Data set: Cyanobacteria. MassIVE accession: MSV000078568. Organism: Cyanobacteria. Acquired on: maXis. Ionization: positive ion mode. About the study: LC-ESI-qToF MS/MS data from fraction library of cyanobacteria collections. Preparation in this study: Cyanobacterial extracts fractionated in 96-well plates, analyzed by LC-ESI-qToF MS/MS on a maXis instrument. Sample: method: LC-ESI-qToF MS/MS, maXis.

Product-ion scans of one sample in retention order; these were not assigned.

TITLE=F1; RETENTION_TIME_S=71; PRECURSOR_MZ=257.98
# m/z | Relative
47.01 | 74
96.47 | 107
97.99 | 76
101.95 | 84
102.36 | 95
118.94 | 82
119.94 | 84
120.92 | 80
133.10 | 86
134.95 | 839
134.98 | 112
135.96 | 99
143.86 | 84
162.97 | 86
166.17 | 196
178.07 | 101
178.95 | 999
179.95 | 90
179.97 | 130
181.05 | 80
182.96 | 107
196.96 | 204
202.47 | 76
208.17 | 86
212.97 | 82
218.97 | 76
237.01 | 88
257.96 | 74

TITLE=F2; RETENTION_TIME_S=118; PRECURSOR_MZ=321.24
# m/z | Relative
98.25 | 95
120.99 | 55
145.10 | 75
147.95 | 79
155.53 | 75
162.97 | 999
163.98 | 55
164.97 | 87
166.96 | 57
180.98 | 116
183.11 | 79
184.99 | 59
185.13 | 68
204.96 | 62
240.99 | 179
241.07 | 67
241.99 | 127
242.98 | 68
247.08 | 59
249.04 | 62
277.21 | 62
287.21 | 59
319.22 | 87
321.08 | 81
321.23 | 54

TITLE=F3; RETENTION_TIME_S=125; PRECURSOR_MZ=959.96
# m/z | Relative
238.15 | 43
416.27 | 51
742.62 | 47
765.75 | 43
803.20 | 63
820.49 | 47
832.73 | 51
843.35 | 47
849.58 | 47
856.42 | 53
864.80 | 40
910.93 | 48
913.83 | 45
945.72 | 45
959.97 | 999
960.08 | 36
960.18 | 52

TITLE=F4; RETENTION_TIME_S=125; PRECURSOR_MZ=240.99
# m/z | Relative
47.41 | 86
80.22 | 118
131.04 | 86
160.95 | 80
161.97 | 134
162.71 | 98
162.97 | 999
163.97 | 102
164.84 | 86
164.98 | 205
180.98 | 216
184.91 | 105
187.96 | 123
188.96 | 123
203.99 | 105
204.92 | 93
207.99 | 84
240.93 | 91
240.98 | 55

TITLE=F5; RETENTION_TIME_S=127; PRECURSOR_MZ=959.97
# m/z | Relative
107.97 | 50
179.03 | 58
325.84 | 62
623.95 | 48
737.79 | 55
776.39 | 55
825.99 | 46
830.30 | 71
852.32 | 46
880.02 | 48
947.43 | 38
957.98 | 34
958.04 | 52
959.62 | 58
959.83 | 74
959.97 | 999

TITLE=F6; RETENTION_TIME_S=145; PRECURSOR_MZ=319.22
# m/z | Relative
63.38 | 60
141.88 | 51
152.06 | 62
162.97 | 999
163.97 | 108
164.90 | 87
180.99 | 44
192.01 | 48
200.99 | 52
239.12 | 51
240.99 | 583
241.99 | 69
242.98 | 48
260.00 | 73
292.85 | 49
300.87 | 46
317.21 | 76
319.22 | 61

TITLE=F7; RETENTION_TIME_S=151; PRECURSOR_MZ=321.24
# m/z | Relative
50.84 | 75
59.85 | 61
94.29 | 66
134.98 | 78
142.12 | 85
154.01 | 66
160.95 | 70
162.97 | 999
163.97 | 61
164.97 | 54
176.45 | 103
180.99 | 122
191.58 | 78
240.99 | 444
241.98 | 117
242.99 | 49
244.00 | 73
246.61 | 113
282.28 | 87
319.19 | 68
319.22 | 122
321.19 | 66
321.22 | 75

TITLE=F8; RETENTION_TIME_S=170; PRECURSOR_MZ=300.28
# m/z | Relative
77.36 | 45
129.09 | 42
162.97 | 86
186.54 | 46
188.77 | 46
207.67 | 53
215.99 | 46
219.51 | 44
220.02 | 50
220.47 | 44
221.00 | 42
222.01 | 48
223.94 | 71
238.01 | 45
239.24 | 49
240.99 | 53
253.22 | 43
255.14 | 47
257.24 | 121
257.97 | 67
262.03 | 42
263.73 | 80
264.24 | 43
272.09 | 42
275.99 | 43
287.91 | 46
292.77 | 48
300.28 | 999

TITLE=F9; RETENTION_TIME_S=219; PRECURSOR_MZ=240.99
# m/z | Relative
72.90 | 55
125.08 | 63
130.48 | 69
137.92 | 55
148.53 | 75
152.13 | 77
162.97 | 999
163.46 | 77
163.98 | 122
164.12 | 56
164.97 | 53
164.99 | 67
165.24 | 58
170.80 | 84
171.05 | 83
174.87 | 64
180.98 | 156
185.06 | 59

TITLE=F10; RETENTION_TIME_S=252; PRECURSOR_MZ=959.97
# m/z | Relative
175.03 | 66
227.97 | 95
291.25 | 70
379.12 | 68
394.66 | 63
603.28 | 85
661.70 | 73
672.10 | 63
674.87 | 70
710.23 | 65
764.26 | 82
780.77 | 68
788.19 | 82
795.14 | 97
795.66 | 73
825.38 | 65
831.23 | 70
837.26 | 99
854.18 | 95
858.26 | 82
858.93 | 76
864.27 | 66
872.19 | 82
872.79 | 66
891.68 | 68
911.34 | 80
958.02 | 66
959.97 | 999

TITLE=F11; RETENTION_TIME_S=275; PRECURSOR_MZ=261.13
# m/z | Relative
55.36 | 102
105.09 | 68
132.98 | 71
134.66 | 71
152.94 | 71
154.93 | 73
157.10 | 69
161.98 | 95
162.98 | 97
180.99 | 71
184.02 | 75
193.08 | 73
196.96 | 69
197.97 | 71
210.13 | 109
225.93 | 95
230.64 | 76
231.10 | 78
239.06 | 76
243.15 | 123
250.22 | 75
251.63 | 87
258.24 | 88
258.27 | 139
259.07 | 76
259.12 | 80
259.28 | 80
261.13 | 999

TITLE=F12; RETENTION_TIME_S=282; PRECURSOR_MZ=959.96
# m/z | Relative
215.10 | 47
313.17 | 56
337.15 | 49
340.38 | 46
393.21 | 63
600.32 | 47
647.78 | 56
650.03 | 52
678.17 | 44
781.18 | 51
813.12 | 47
816.72 | 46
865.73 | 77
868.81 | 54
878.45 | 72
879.39 | 47
879.95 | 47
884.76 | 47
912.99 | 44
916.79 | 47
918.71 | 54
957.99 | 70
959.97 | 999
960.24 | 53

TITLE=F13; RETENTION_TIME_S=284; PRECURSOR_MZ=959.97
# m/z | Relative
226.95 | 88
303.16 | 69
334.20 | 71
339.24 | 62
410.22 | 56
439.19 | 54
593.71 | 50
607.15 | 65
646.22 | 62
722.72 | 52
756.21 | 65
816.33 | 68
825.01 | 75
826.96 | 56
828.30 | 52
840.21 | 62
842.93 | 52
863.84 | 64
866.18 | 56
883.30 | 65
886.22 | 56
886.96 | 73
904.69 | 50
916.71 | 71
923.05 | 52
927.33 | 53
956.10 | 58
959.96 | 999

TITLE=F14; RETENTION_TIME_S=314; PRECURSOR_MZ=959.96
# m/z | Relative
181.02 | 59
270.14 | 59
271.03 | 81
288.92 | 63
322.21 | 63
455.27 | 60
478.95 | 63
540.79 | 57
552.74 | 57
613.80 | 62
632.27 | 62
660.85 | 59
665.83 | 60
855.32 | 59
860.44 | 74
861.45 | 81
867.70 | 63
875.16 | 72
886.18 | 59
887.43 | 65
889.22 | 65
890.84 | 65
897.66 | 62
904.84 | 80
905.89 | 74
919.68 | 60
920.80 | 71
959.96 | 999

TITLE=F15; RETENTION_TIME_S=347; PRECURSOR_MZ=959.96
# m/z | Relative
265.96 | 79
373.84 | 52
424.31 | 54
440.05 | 70
459.95 | 51
587.23 | 68
645.26 | 51
673.76 | 61
752.20 | 67
770.84 | 68
779.25 | 61
783.36 | 65
819.74 | 49
834.87 | 68
865.10 | 55
880.98 | 51
888.75 | 73
890.75 | 51
893.09 | 95
913.85 | 55
914.92 | 61
920.60 | 65
943.80 | 57
958.06 | 52
959.96 | 999

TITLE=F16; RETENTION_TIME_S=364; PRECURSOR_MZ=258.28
# m/z | Relative
85.56 | 76
91.05 | 55
147.07 | 58
162.98 | 67
166.13 | 56
169.00 | 78
170.11 | 58
178.94 | 99
179.96 | 79
180.98 | 64
181.95 | 67
182.12 | 69
187.05 | 61
191.18 | 64
192.94 | 59
197.15 | 55
197.98 | 55
199.04 | 61
209.05 | 59
209.09 | 59
221.47 | 69
234.95 | 56
236.91 | 56
255.33 | 58
256.26 | 101
256.30 | 389
258.13 | 78
258.28 | 999

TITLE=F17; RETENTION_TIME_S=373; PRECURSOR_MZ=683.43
# m/z | Relative
107.97 | 40
158.96 | 44
275.07 | 40
302.18 | 42
342.93 | 42
368.56 | 34
369.30 | 37
403.04 | 40
491.18 | 35
539.87 | 36
542.80 | 34
558.31 | 38
559.87 | 37
562.83 | 39
564.70 | 36
593.16 | 41
618.02 | 35
620.97 | 36
624.32 | 38
625.95 | 40
631.75 | 43
635.98 | 42
679.47 | 64
681.25 | 48
683.43 | 999
683.63 | 27

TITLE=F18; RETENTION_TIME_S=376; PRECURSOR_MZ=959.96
# m/z | Relative
158.96 | 71
226.95 | 68
243.94 | 74
271.13 | 80
303.89 | 62
333.20 | 56
383.29 | 83
394.16 | 55
398.90 | 70
417.13 | 70
495.98 | 76
589.87 | 77
665.70 | 86
683.96 | 79
718.14 | 56
722.55 | 55
727.94 | 61
856.06 | 58
871.73 | 65
877.85 | 62
881.62 | 55
889.64 | 76
891.21 | 56
904.77 | 68
906.89 | 56
917.88 | 56
959.97 | 999
960.11 | 61

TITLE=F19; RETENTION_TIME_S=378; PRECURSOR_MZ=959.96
# m/z | Relative
158.96 | 78
221.12 | 81
259.92 | 80
269.95 | 72
289.06 | 80
289.14 | 95
424.90 | 81
461.12 | 71
584.28 | 71
634.76 | 95
679.20 | 71
687.38 | 72
776.78 | 74
791.71 | 81
820.81 | 69
826.79 | 111
848.72 | 72
855.06 | 85
862.24 | 71
876.26 | 76
881.20 | 72
881.53 | 71
886.41 | 69
891.42 | 81
894.51 | 72
908.96 | 71
957.64 | 69
959.97 | 999

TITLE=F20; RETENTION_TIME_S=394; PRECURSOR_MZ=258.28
# m/z | Relative
54.05 | 70
79.47 | 79
101.95 | 68
109.71 | 71
122.47 | 68
128.61 | 86
134.72 | 65
144.98 | 70
145.12 | 92
145.99 | 68
149.07 | 70
173.46 | 83
174.59 | 78
179.96 | 173
180.55 | 79
189.16 | 73
190.17 | 71
201.16 | 94
202.76 | 104
206.09 | 86
207.18 | 65
219.10 | 70
227.14 | 100
234.19 | 91
256.27 | 66
256.30 | 121
258.15 | 66
258.28 | 999

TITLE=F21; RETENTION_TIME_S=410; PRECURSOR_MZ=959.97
# m/z | Relative
226.95 | 86
263.13 | 72
311.01 | 63
396.98 | 72
437.18 | 72
450.86 | 77
528.96 | 70
548.17 | 91
583.28 | 65
584.97 | 75
593.28 | 65
651.70 | 86
690.82 | 79
728.97 | 72
810.30 | 63
836.84 | 79
846.67 | 73
858.28 | 65
865.21 | 70
867.05 | 89
871.82 | 66
881.22 | 77
892.21 | 73
901.33 | 75
911.37 | 66
927.85 | 72
958.00 | 65
959.97 | 999

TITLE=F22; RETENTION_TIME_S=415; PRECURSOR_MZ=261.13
# m/z | Relative
107.07 | 74
111.05 | 94
134.98 | 83
172.94 | 70
180.95 | 57
184.03 | 81
186.13 | 58
187.06 | 63
188.98 | 63
189.58 | 141
196.95 | 71
197.98 | 58
203.04 | 89
211.18 | 84
220.92 | 73
225.89 | 73
252.16 | 62
258.28 | 74
259.03 | 70
259.08 | 73
259.11 | 58
259.14 | 128
259.17 | 87
259.28 | 104
261.13 | 999

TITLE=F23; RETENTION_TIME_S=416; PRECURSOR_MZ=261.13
# m/z | Relative
90.83 | 91
104.99 | 50
171.15 | 65
182.97 | 52
184.89 | 62
203.03 | 61
218.91 | 53
245.11 | 72
251.97 | 71
258.27 | 55
259.09 | 55
259.11 | 55
259.28 | 111
261.13 | 999

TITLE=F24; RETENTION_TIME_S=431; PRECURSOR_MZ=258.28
# m/z | Relative
71.64 | 87
81.22 | 72
81.43 | 80
111.12 | 89
120.99 | 69
123.08 | 80
126.99 | 65
129.99 | 61
143.08 | 73
151.02 | 62
165.03 | 65
170.93 | 81
175.67 | 76
178.99 | 62
179.96 | 67
195.09 | 64
197.19 | 72
200.00 | 65
206.61 | 89
214.02 | 84
219.10 | 64
220.58 | 80
244.14 | 95
256.15 | 73
256.26 | 106
256.29 | 65
258.10 | 120
258.28 | 999

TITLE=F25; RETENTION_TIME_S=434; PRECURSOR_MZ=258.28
# m/z | Relative
51.91 | 91
109.10 | 58
121.10 | 52
129.99 | 61
143.02 | 59
145.69 | 65
169.02 | 80
172.10 | 65
178.95 | 68
184.54 | 77
187.06 | 56
189.12 | 68
200.43 | 72
207.01 | 56
207.17 | 55
211.04 | 61
211.97 | 61
214.91 | 65
217.02 | 59
217.06 | 81
219.42 | 91
241.05 | 61
241.16 | 55
243.82 | 55
256.26 | 54
256.30 | 54
258.09 | 54
258.28 | 999

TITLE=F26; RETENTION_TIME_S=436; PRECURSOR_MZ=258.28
# m/z | Relative
103.08 | 78
119.09 | 71
123.11 | 62
134.29 | 54
142.01 | 49
148.10 | 58
154.94 | 59
162.98 | 47
171.03 | 73
173.16 | 77
177.95 | 63
179.10 | 54
184.98 | 101
189.17 | 51
192.98 | 72
199.15 | 63
213.92 | 60
215.03 | 56
229.11 | 56
229.95 | 58
239.18 | 51
255.20 | 65
256.14 | 82
256.21 | 49
256.27 | 128
256.30 | 87
258.10 | 110
258.28 | 999

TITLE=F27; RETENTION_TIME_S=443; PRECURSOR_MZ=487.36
# m/z | Relative
134.02 | 75
165.08 | 79
165.10 | 74
194.94 | 65
220.93 | 82
235.13 | 65
302.92 | 72
324.21 | 69
341.26 | 82
352.40 | 79
352.92 | 101
353.06 | 62
389.47 | 69
400.16 | 63
401.16 | 67
406.18 | 81
418.88 | 57
424.18 | 60
447.39 | 74
447.84 | 72
449.36 | 84
453.14 | 62
485.29 | 127
485.80 | 79
487.20 | 70
487.36 | 999

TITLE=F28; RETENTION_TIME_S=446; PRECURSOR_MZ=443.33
# m/z | Relative
129.98 | 32
177.06 | 40
199.18 | 49
217.16 | 45
226.96 | 49
227.95 | 32
231.14 | 34
232.92 | 38
247.09 | 32
289.85 | 33
303.16 | 32
314.21 | 36
326.71 | 32
343.95 | 32
362.95 | 32
368.87 | 32
396.49 | 32
397.82 | 35
399.18 | 36
404.27 | 32
404.64 | 30
411.24 | 36
440.27 | 46
441.26 | 103
441.29 | 99
441.77 | 56
443.33 | 999
443.41 | 36

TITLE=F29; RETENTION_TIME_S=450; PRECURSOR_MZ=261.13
# m/z | Relative
97.07 | 71
99.63 | 73
109.10 | 68
119.09 | 95
133.10 | 74
145.10 | 73
147.12 | 70
156.10 | 74
159.11 | 68
169.10 | 73
170.11 | 84
171.12 | 119
174.00 | 76
175.15 | 237
177.87 | 66
185.13 | 73
186.13 | 77
189.17 | 90
199.60 | 76
201.16 | 74
205.64 | 89
216.18 | 73
220.99 | 73
241.19 | 169
247.29 | 81
259.21 | 395
259.28 | 155
261.13 | 999

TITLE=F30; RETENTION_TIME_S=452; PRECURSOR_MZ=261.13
# m/z | Relative
105.07 | 77
107.09 | 74
109.10 | 74
123.84 | 76
133.10 | 106
142.97 | 76
147.11 | 89
161.13 | 92
162.98 | 80
175.11 | 80
175.15 | 394
177.12 | 99
185.13 | 211
185.93 | 85
191.14 | 117
201.16 | 199
204.14 | 79
216.56 | 76
218.15 | 88
218.94 | 77
240.12 | 86
241.19 | 145
247.39 | 76
247.73 | 88
259.12 | 85
259.20 | 537
259.28 | 133
261.13 | 999

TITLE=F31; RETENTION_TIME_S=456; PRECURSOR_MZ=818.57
# m/z | Relative
68.11 | 89
158.08 | 56
190.25 | 72
226.96 | 101
242.91 | 77
268.09 | 62
288.92 | 71
335.26 | 62
340.86 | 108
365.23 | 62
458.26 | 59
490.91 | 59
506.85 | 59
542.33 | 141
587.08 | 61
611.73 | 58
648.82 | 58
691.73 | 59
721.75 | 64
753.44 | 58
758.30 | 65
770.83 | 58
810.47 | 81
815.41 | 74
815.51 | 164
815.66 | 65
816.50 | 142
818.57 | 999

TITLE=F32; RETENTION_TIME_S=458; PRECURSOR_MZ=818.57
# m/z | Relative
158.96 | 60
172.95 | 55
226.96 | 77
226.98 | 81
267.14 | 60
305.91 | 45
336.16 | 62
347.26 | 52
452.82 | 50
485.15 | 52
498.84 | 55
542.33 | 90
543.32 | 97
544.33 | 50
545.36 | 45
591.50 | 56
652.47 | 62
679.40 | 67
679.43 | 57
684.81 | 78
732.22 | 50
734.75 | 51
754.67 | 51
754.83 | 52
769.70 | 45
810.20 | 54
815.50 | 93
818.57 | 999

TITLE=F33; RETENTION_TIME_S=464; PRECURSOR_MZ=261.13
# m/z | Relative
148.02 | 85
162.98 | 70
175.16 | 66
179.14 | 74
181.10 | 112
183.06 | 108
187.06 | 98
197.98 | 100
219.99 | 78
220.93 | 157
222.42 | 95
229.38 | 85
236.99 | 98
258.29 | 81
259.08 | 85
259.11 | 81
259.14 | 93
259.17 | 70
259.20 | 55
259.28 | 134
261.13 | 999
261.18 | 85

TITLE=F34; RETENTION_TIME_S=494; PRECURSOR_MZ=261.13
# m/z | Relative
93.90 | 53
147.00 | 62
149.06 | 50
179.97 | 57
180.39 | 54
188.17 | 57
192.98 | 80
197.59 | 67
198.13 | 51
203.14 | 57
209.01 | 54
215.08 | 51
217.88 | 47
222.90 | 44
232.12 | 50
236.62 | 53
243.19 | 64
252.33 | 42
259.08 | 59
259.11 | 43
259.29 | 49
261.01 | 76
261.13 | 999

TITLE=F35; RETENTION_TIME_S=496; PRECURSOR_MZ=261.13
# m/z | Relative
84.41 | 53
90.30 | 54
103.95 | 50
108.84 | 51
129.99 | 48
133.96 | 46
144.93 | 51
171.03 | 58
179.00 | 70
185.07 | 46
186.57 | 54
190.94 | 57
191.97 | 43
192.98 | 50
196.57 | 59
216.00 | 45
219.10 | 54
223.44 | 63
236.13 | 103
237.13 | 54
239.23 | 43
253.02 | 50
259.08 | 45
259.13 | 55
259.17 | 44
259.28 | 47
260.95 | 52
261.13 | 999

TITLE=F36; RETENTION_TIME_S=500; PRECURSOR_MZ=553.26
# m/z | Relative
63.69 | 54
106.95 | 50
133.09 | 58
219.13 | 51
330.26 | 54
349.86 | 51
355.20 | 51
370.95 | 51
407.88 | 54
414.86 | 54
419.17 | 81
467.01 | 51
473.07 | 54
487.29 | 55
516.49 | 54
517.36 | 55
524.77 | 55
528.01 | 51
538.13 | 66
549.95 | 58
550.29 | 60
551.20 | 64
551.25 | 66
551.35 | 259
553.00 | 76
553.26 | 999
553.37 | 63
553.48 | 85

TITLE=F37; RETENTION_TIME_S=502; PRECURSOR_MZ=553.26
# m/z | Relative
208.89 | 49
220.94 | 44
226.95 | 88
301.17 | 42
315.28 | 37
352.95 | 40
379.91 | 39
392.91 | 39
408.90 | 39
418.88 | 39
420.89 | 47
424.90 | 38
430.92 | 44
456.37 | 37
467.25 | 39
512.80 | 46
527.51 | 37
528.00 | 39
528.47 | 48
528.98 | 48
531.30 | 52
537.34 | 45
550.63 | 51
551.35 | 133
551.63 | 40
552.93 | 44
553.25 | 999
553.35 | 48

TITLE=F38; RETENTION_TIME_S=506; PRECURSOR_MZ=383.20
# m/z | Relative
112.12 | 116
113.13 | 62
116.05 | 77
125.13 | 88
136.40 | 68
172.11 | 73
201.92 | 64
213.08 | 68
215.05 | 83
221.14 | 72
223.08 | 62
234.10 | 72
258.80 | 62
301.18 | 85
323.18 | 62
339.79 | 78
340.91 | 62
343.22 | 64
343.26 | 62
352.09 | 80
355.29 | 73
358.30 | 67
381.21 | 75
381.33 | 73
383.20 | 999
383.28 | 238
383.38 | 93
383.41 | 67

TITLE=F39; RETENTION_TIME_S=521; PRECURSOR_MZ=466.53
# m/z | Relative
135.05 | 62
177.12 | 67
226.97 | 60
235.13 | 71
249.87 | 65
262.92 | 62
270.36 | 68
275.57 | 54
295.20 | 67
327.96 | 67
332.96 | 72
338.18 | 55
398.90 | 55
400.90 | 60
402.95 | 61
419.22 | 75
427.96 | 55
447.80 | 58
449.39 | 60
463.19 | 58
463.27 | 65
463.79 | 85
464.14 | 69
464.27 | 64
466.33 | 171
466.54 | 999
466.65 | 58
466.83 | 100

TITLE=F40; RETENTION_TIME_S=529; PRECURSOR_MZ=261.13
# m/z | Relative
127.88 | 47
129.09 | 41
178.98 | 47
181.97 | 41
185.03 | 58
187.10 | 42
191.38 | 55
211.05 | 46
214.92 | 42
218.12 | 49
224.15 | 46
243.01 | 45
243.24 | 47
246.56 | 43
258.27 | 39
259.08 | 65
259.11 | 70
259.25 | 51
259.28 | 60
259.51 | 54
261.05 | 46
261.10 | 83
261.13 | 999

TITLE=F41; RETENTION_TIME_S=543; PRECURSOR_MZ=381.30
# m/z | Relative
109.10 | 191
158.96 | 96
205.16 | 55
239.24 | 49
280.11 | 49
284.12 | 60
297.88 | 49
303.14 | 44
303.31 | 53
311.04 | 55
327.28 | 46
328.77 | 64
329.87 | 59
333.68 | 47
348.80 | 67
355.68 | 48
357.79 | 69
379.18 | 35
379.71 | 47
381.19 | 49
381.24 | 58
381.30 | 999

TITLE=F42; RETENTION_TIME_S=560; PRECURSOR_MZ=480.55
# m/z | Relative
133.07 | 77
140.56 | 66
189.96 | 68
213.33 | 81
217.34 | 71
246.08 | 66
293.17 | 86
301.92 | 73
313.81 | 77
345.24 | 66
352.96 | 98
371.83 | 77
379.79 | 66
381.30 | 73
385.24 | 69
416.26 | 90
445.77 | 90
446.78 | 73
456.82 | 96
460.23 | 69
463.81 | 96
464.47 | 71
477.23 | 75
477.32 | 135
477.75 | 101
478.34 | 111
480.27 | 184
480.55 | 999

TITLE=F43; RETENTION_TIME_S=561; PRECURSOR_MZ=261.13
# m/z | Relative
105.35 | 48
116.92 | 43
129.99 | 56
163.06 | 39
180.98 | 43
193.94 | 35
208.65 | 48
213.00 | 35
213.40 | 40
215.07 | 50
217.15 | 41
218.13 | 46
233.16 | 41
243.09 | 36
243.89 | 41
258.28 | 32
259.12 | 72
259.28 | 166
261.13 | 999

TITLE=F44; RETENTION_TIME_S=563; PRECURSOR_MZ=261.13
# m/z | Relative
51.87 | 39
128.97 | 38
131.01 | 40
150.15 | 55
162.98 | 31
163.99 | 36
188.99 | 52
204.99 | 38
208.14 | 51
219.10 | 40
220.93 | 35
259.08 | 58
259.13 | 41
259.28 | 77
261.13 | 999

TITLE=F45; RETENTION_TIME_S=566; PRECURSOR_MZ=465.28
# m/z | Relative
177.09 | 66
227.96 | 96
232.10 | 89
241.21 | 73
247.24 | 76
271.08 | 68
279.18 | 74
288.92 | 91
323.75 | 89
353.16 | 74
386.29 | 82
397.69 | 66
398.90 | 74
399.25 | 84
408.20 | 264
408.26 | 79
409.21 | 300
410.21 | 127
424.71 | 69
444.33 | 74
456.17 | 69
459.17 | 69
460.18 | 81
462.80 | 86
463.28 | 371
463.47 | 81
463.78 | 221
465.28 | 999

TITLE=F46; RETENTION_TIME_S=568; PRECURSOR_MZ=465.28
# m/z | Relative
152.98 | 219
158.98 | 244
242.28 | 275
255.96 | 269
258.93 | 225
263.11 | 269
281.26 | 219
353.15 | 262
357.14 | 237
378.37 | 231
408.20 | 418
409.21 | 400
428.07 | 231
462.75 | 300
463.22 | 343
463.28 | 999
463.73 | 219
463.77 | 225
465.28 | 837

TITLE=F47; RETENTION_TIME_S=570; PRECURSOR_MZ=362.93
# m/z | Relative
72.74 | 82
120.99 | 73
149.02 | 159
158.94 | 82
158.96 | 289
171.14 | 66
221.11 | 86
226.95 | 999
228.95 | 97
231.02 | 66
235.13 | 77
246.88 | 75
247.13 | 115
261.11 | 86
265.14 | 86
276.97 | 68
286.29 | 71
302.91 | 86
316.05 | 64
360.32 | 57
361.15 | 68
361.23 | 124
362.69 | 113
363.16 | 113
363.18 | 68
363.25 | 62

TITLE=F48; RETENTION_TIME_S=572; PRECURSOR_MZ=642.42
# m/z | Relative
144.07 | 84
158.96 | 76
211.08 | 76
226.95 | 210
265.24 | 70
299.18 | 102
300.30 | 89
310.21 | 83
369.16 | 70
441.28 | 68
441.35 | 67
442.87 | 145
443.24 | 68
504.95 | 67
507.13 | 71
536.28 | 70
582.79 | 68
595.78 | 70
631.96 | 89
632.42 | 89
639.40 | 240
639.41 | 276
639.94 | 159
640.41 | 133
640.44 | 275
640.62 | 211
642.43 | 999
642.60 | 106

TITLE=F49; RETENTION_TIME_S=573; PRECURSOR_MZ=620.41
# m/z | Relative
131.28 | 66
158.97 | 61
189.13 | 60
216.92 | 66
226.96 | 146
232.13 | 76
280.30 | 64
280.89 | 60
289.16 | 63
336.18 | 63
402.30 | 69
481.56 | 63
482.87 | 103
484.29 | 58
487.94 | 81
498.90 | 64
552.84 | 61
557.44 | 94
584.87 | 64
587.32 | 60
605.32 | 91
606.48 | 73
609.42 | 64
609.91 | 94
617.47 | 64
617.93 | 188
618.58 | 121
620.41 | 999

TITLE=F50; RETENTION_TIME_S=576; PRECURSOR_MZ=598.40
# m/z | Relative
133.08 | 52
201.09 | 39
209.15 | 41
210.12 | 53
214.16 | 44
226.95 | 125
266.95 | 37
268.27 | 40
327.90 | 38
377.21 | 37
406.19 | 40
421.25 | 47
429.23 | 38
430.92 | 39
456.51 | 41
461.69 | 47
499.44 | 46
519.42 | 48
536.79 | 37
551.35 | 50
587.41 | 52
593.79 | 46
595.38 | 173
595.94 | 78
596.40 | 75
596.60 | 131
598.40 | 999
598.76 | 37

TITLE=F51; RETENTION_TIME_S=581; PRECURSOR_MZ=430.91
# m/z | Relative
53.29 | 60
69.60 | 44
95.01 | 51
146.98 | 61
149.03 | 59
158.96 | 111
226.95 | 999
227.96 | 114
228.96 | 45
245.15 | 51
255.03 | 43
261.09 | 49
263.12 | 51
318.86 | 44
362.19 | 59
362.92 | 61
385.21 | 53
386.85 | 47
413.29 | 54
415.25 | 52
428.23 | 54
428.26 | 49
429.26 | 71
429.32 | 127
429.41 | 51
431.03 | 62
431.19 | 46
431.27 | 50
